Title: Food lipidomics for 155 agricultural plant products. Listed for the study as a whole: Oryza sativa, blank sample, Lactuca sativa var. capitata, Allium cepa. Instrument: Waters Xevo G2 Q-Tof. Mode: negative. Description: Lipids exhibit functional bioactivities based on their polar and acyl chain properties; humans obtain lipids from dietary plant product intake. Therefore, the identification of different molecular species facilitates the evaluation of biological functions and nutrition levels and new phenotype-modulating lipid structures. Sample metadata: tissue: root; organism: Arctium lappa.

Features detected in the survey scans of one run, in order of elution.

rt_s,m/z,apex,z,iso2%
818,184.9206,3.7e2,-,-
818,276.7421,3.3e2,-,-
819,432.6210,2.5e2,-,-
820,210.9446,2.9e2,-,-
820,123.0559,2.0e2,-,-
820,206.9746,2.0e2,-,-
821,176.8367,5.1e2,-,-
821,320.7151,4.5e2,-,-
821,168.9015,1.6e2,-,-
821,322.7084,3.3e2,-,-
822,236.7619,2.5e2,-,-
822,278.7334,1.8e2,-,-
822,276.7410,3.4e2,-,-
822,137.0057,2.9e2,-,-
822,162.8378,2.5e2,-,-
822,232.7657,3.3e2,-,-
822,219.8413,2.1e2,-,-
822,120.0543,1.6e2,-,-
823,178.9790,1.8e2,-,-
823,106.0414,1.6e2,-,-
823,197.8113,1.6e2,-,-
823,256.9603,1.6e2,-,-
823,160.8417,2.2e2,-,-
824,184.9462,4.0e2,-,-
824,230.7657,3.1e2,-,-
824,219.8404,1.9e2,-,-
824,256.9526,1.6e2,-,-
825,166.9083,4.1e2,-,-
825,187.8559,1.7e2,-,-
825,232.7648,3.4e2,-,-
825,174.9540,2.1e2,-,-
825,106.0346,2.0e2,-,-
825,318.7151,1.6e2,-,-
825,162.9869,1.5e2,-,-
825,278.7409,2.8e2,-,-
825,341.0497,2.0e2,-,-
825,671.4670,1.9e2,-,-
826,320.7195,3.4e2,-,-
826,274.7401,3.3e2,-,-
826,184.9201,2.3e2,-,-
826,106.0394,1.7e2,-,-
826,166.9058,2.3e2,-,-
826,123.0564,1.6e2,-,-
827,234.7605,3.7e2,-,-
827,695.4709,2.8e2,-,-
827,160.8380,2.5e2,-,-
827,322.7151,1.9e2,-,-
827,137.0107,2.5e2,-,-
827,162.8373,3.8e2,-,-
828,136.8614,4.8e2,-,-
828,187.8621,2.9e2,-,-
828,189.8584,2.1e2,-,-
829,168.9039,4.8e2,-,-
829,232.7651,3.8e2,-,-
829,180.8368,4.4e2,-,-
829,276.7446,4.3e2,-,-
829,160.8430,2.7e2,-,-
829,174.9553,2.4e2,-,-
829,141.8674,3.6e2,-,-
829,210.9505,3.4e2,-,-
830,341.0492,1.5e2,-,-
830,203.9362,1.5e2,-,-
830,146.9380,1.6e2,-,-
830,166.9077,3.0e2,-,-
830,693.4430,1.5e2,-,-
831,136.8586,3.3e2,-,-
831,184.9208,2.3e2,-,-
831,180.8391,5.0e2,-,-
831,320.7188,3.2e2,-,-
832,205.9343,1.4e2,-,-
832,252.9972,1.7e2,-,-
832,206.9746,1.9e2,-,-
832,160.8403,2.1e2,-,-
832,274.7431,1.6e2,-,-
833,187.8615,4.2e2,-,-
833,276.7388,2.8e2,-,-
833,141.8694,1.6e2,-,-
833,695.4515,3.6e2,-,-
834,230.7707,2.8e2,-,-
834,234.7614,1.9e2,-,-
834,195.8145,1.4e2,-,-
834,164.8357,1.7e2,-,-
835,160.8434,3.1e2,-,-
835,195.8094,2.3e2,-,-
835,137.0105,2.0e2,-,-
835,278.7445,1.6e2,-,-
835,219.8481,2.8e2,-,-
835,109.0394,4.6e2,-,-
835,206.9713,2.1e2,-,-
836,341.0484,2.2e2,-,-
836,695.4654,2.1e2,-,-
836,134.0358,1.8e2,-,-
836,106.0419,1.7e2,-,-
836,142.8835,1.5e2,-,-
836,187.8587,2.4e2,-,-
836,232.7632,4.8e2,-,-
836,136.8643,3.8e2,-,-
837,136.8613,3.9e2,-,-
837,299.0020,2.3e2,-,-
837,197.8052,2.2e2,-,-
838,162.8384,5.1e2,-,-
838,144.8837,1.7e2,-,-
838,221.8418,1.6e2,-,-
838,232.7642,5.0e2,-,-
838,234.7640,3.9e2,-,-
838,671.4655,1.7e2,-,-
839,178.9809,5.4e2,-,-
839,230.7686,2.4e2,-,-
839,160.8389,2.1e2,-,-
839,197.8073,1.5e2,-,-
839,320.7135,2.1e2,-,-
840,236.7556,2.5e2,-,-
841,162.8420,2.3e2,-,-
841,178.9787,1.7e2,-,-
841,234.7673,1.7e2,-,-
841,197.8115,1.5e2,-,-
841,187.8594,2.4e2,-,-
841,669.4551,1.5e2,-,-
842,695.4714,2.8e2,-,-
843,295.0431,1.7e2,-,-
844,230.7679,2.4e2,-,-
844,160.8421,4.3e2,-,-
844,174.9565,1.7e2,-,-
844,278.7355,2.9e2,-,-
845,228.9836,2.9e2,-,-
845,206.9751,2.8e2,-,-
845,695.4595,2.3e2,-,-
845,162.8363,2.8e2,-,-
845,144.8795,2.0e2,-,-
846,210.9545,4.9e2,-,-
846,189.8620,4.4e2,-,-
846,295.0475,2.0e2,-,-
846,168.8874,1.8e2,-,-
846,252.9981,1.5e2,-,-
846,320.7199,2.5e2,-,-
846,219.8450,2.6e2,-,-
846,137.0072,2.0e2,-,-
846,228.9789,1.8e2,-,-
847,180.8398,4.6e2,-,-
847,197.8078,5.2e2,-,-
847,320.7125,1.5e2,-,-
847,206.9703,1.6e2,-,-
848,146.9669,1.4e2,-,-
848,162.8373,3.8e2,-,-
848,189.8555,2.0e2,-,-
848,141.8683,1.6e2,-,-
849,210.9471,5.2e2,-,-
849,187.8576,3.8e2,-,-
849,160.8397,2.6e2,-,-
849,195.8082,2.0e2,-,-
849,221.8404,1.6e2,-,-
849,232.7613,2.4e2,-,-
849,320.7189,2.6e2,-,-
849,142.8790,2.1e2,-,-
849,278.7349,1.9e2,-,-
850,295.0421,3.2e2,-,-
850,230.7645,1.5e2,-,-
850,137.0132,1.5e2,-,-
850,144.8788,4.5e2,-,-
850,166.9083,3.2e2,-,-
850,234.7603,4.2e2,-,-
850,184.9184,2.1e2,-,-
851,174.9575,4.5e2,-,-
851,162.8336,2.5e2,-,-
851,671.4686,1.6e2,-,-
851,695.4553,2.3e2,-,-
851,276.7356,3.0e2,-,-
851,168.8986,2.0e2,-,-
851,178.9770,1.8e2,-,-
852,189.8533,2.7e2,-,-
852,109.0394,5.1e2,-,-
852,171.9571,1.5e2,-,-
853,160.8418,3.4e2,-,-
853,184.9160,2.5e2,-,-
853,206.9758,1.7e2,-,-
853,228.9763,2.9e2,-,-
853,178.9764,3.6e2,-,-
854,187.8610,3.1e2,-,-
854,322.7060,2.6e2,-,-
854,184.9194,2.5e2,-,-
854,136.8642,2.3e2,-,-
854,144.8832,1.7e2,-,-
855,120.0532,1.5e2,-,-
855,320.7146,2.6e2,-,-
855,210.8979,2.3e2,-,-
855,166.9042,1.5e2,-,-
855,278.7441,3.3e2,-,-
855,182.9536,2.0e2,-,-
855,137.0078,1.9e2,-,-
855,203.9389,1.7e2,-,-
856,109.0330,4.6e2,-,-
856,162.8336,3.8e2,-,-
856,228.9795,1.8e2,-,-
856,160.8421,3.5e2,-,-
856,232.7673,2.3e2,-,-
857,162.8392,3.6e2,-,-
857,166.9083,2.1e2,-,-
857,206.9731,2.2e2,-,-
857,205.9304,1.7e2,-,-
857,219.8430,1.5e2,-,-
857,197.8060,2.1e2,-,-
858,210.9463,4.7e2,-,-
858,160.8399,3.5e2,-,-
858,341.0468,1.7e2,-,-
858,180.8373,4.6e2,-,-
859,136.8609,3.6e2,-,-
859,203.9377,2.9e2,-,-
859,178.9795,2.2e2,-,-
859,144.8795,1.9e2,-,-
859,132.8688,4.7e2,-,-
859,142.8808,4.5e2,-,-
859,124.0455,3.6e2,-,-
859,232.7635,2.9e2,-,-
859,187.8594,2.7e2,-,-
859,234.7652,1.8e2,-,-
860,184.9161,2.3e2,-,-
860,206.9687,2.9e2,-,-
861,318.7173,1.6e2,-,-
861,144.8817,2.2e2,-,-
861,178.9749,2.2e2,-,-
861,166.9054,1.9e2,-,-
861,197.8023,1.6e2,-,-
861,210.9497,4.6e2,-,-
861,278.7373,2.6e2,-,-
861,228.9772,1.8e2,-,-
862,693.4493,1.9e2,-,-
862,206.9664,1.8e2,-,-
862,124.0519,1.4e2,-,-
862,137.0080,2.0e2,-,-
863,187.8586,4.7e2,-,-
863,141.8665,1.9e2,-,-
863,160.8428,2.8e2,-,-
863,143.8629,2.2e2,-,-
863,278.7428,2.0e2,-,-
863,182.9504,1.7e2,-,-
864,210.9445,3.4e2,-,-
864,212.8896,1.5e2,-,-
864,106.0360,2.1e2,-,-
864,341.0496,1.9e2,-,-
865,106.0398,3.5e2,-,-
865,109.0416,2.6e2,-,-
865,162.8346,1.8e2,-,-
865,232.7641,2.3e2,-,-
865,197.8038,1.7e2,-,-
865,695.4451,1.4e2,-,-
865,252.9924,1.7e2,-,-
865,164.8336,1.6e2,-,-
866,278.7371,2.2e2,-,-
866,322.7150,3.5e2,-,-
866,160.8383,3.3e2,-,-
867,136.8594,2.8e2,-,-
867,219.8386,1.7e2,-,-
867,210.9487,4.8e2,-,-
867,109.0438,3.2e2,-,-
868,144.8748,2.1e2,-,-
868,166.9039,1.7e2,-,-
868,160.8405,3.8e2,-,-
869,232.7566,2.5e2,-,-
